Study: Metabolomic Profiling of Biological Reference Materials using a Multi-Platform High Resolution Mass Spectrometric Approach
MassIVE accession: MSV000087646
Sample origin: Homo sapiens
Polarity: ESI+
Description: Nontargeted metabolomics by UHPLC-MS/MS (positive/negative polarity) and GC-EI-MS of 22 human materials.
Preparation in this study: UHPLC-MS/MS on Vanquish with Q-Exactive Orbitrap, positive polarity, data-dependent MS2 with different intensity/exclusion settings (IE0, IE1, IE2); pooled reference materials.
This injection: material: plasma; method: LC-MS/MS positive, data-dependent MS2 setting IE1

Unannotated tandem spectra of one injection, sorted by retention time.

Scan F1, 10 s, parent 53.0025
strong (>30%): 53.0026
weak (<5%): 50.0155 51.0233

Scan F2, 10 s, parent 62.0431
strong (>30%): 62.0433
medium (5-30%): 59.5215

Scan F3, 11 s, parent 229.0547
strong (>30%): 144.9611 187.0079
medium (5-30%): 116.9663
weak (<5%): 59.8912

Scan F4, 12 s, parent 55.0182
strong (>30%): 53.0026 53.0389
medium (5-30%): 51.0233 55.0182

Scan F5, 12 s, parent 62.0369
strong (>30%): 62.0369
medium (5-30%): 59.5215
weak (<5%): 55.2629 57.3421

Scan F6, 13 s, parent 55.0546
strong (>30%): 53.0389 55.0546
medium (5-30%): 53.0025
weak (<5%): 51.0232

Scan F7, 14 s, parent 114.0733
strong (>30%): 72.9371 90.9477
medium (5-30%): 91.0573 108.9583
weak (<5%): 72.0808 73.0468

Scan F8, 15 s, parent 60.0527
strong (>30%): 60.0527
weak (<5%): 54.0060 55.9000

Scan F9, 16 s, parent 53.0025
strong (>30%): 53.0026
weak (<5%): 50.0155 51.0233

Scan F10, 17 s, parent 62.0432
strong (>30%): 62.0433
weak (<5%): 55.8615 56.8299

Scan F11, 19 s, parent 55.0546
strong (>30%): 53.0389 55.0546
medium (5-30%): 53.0025
weak (<5%): 51.0233

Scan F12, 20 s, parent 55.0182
strong (>30%): 53.0026 53.0390
medium (5-30%): 55.0182
weak (<5%): 51.0233
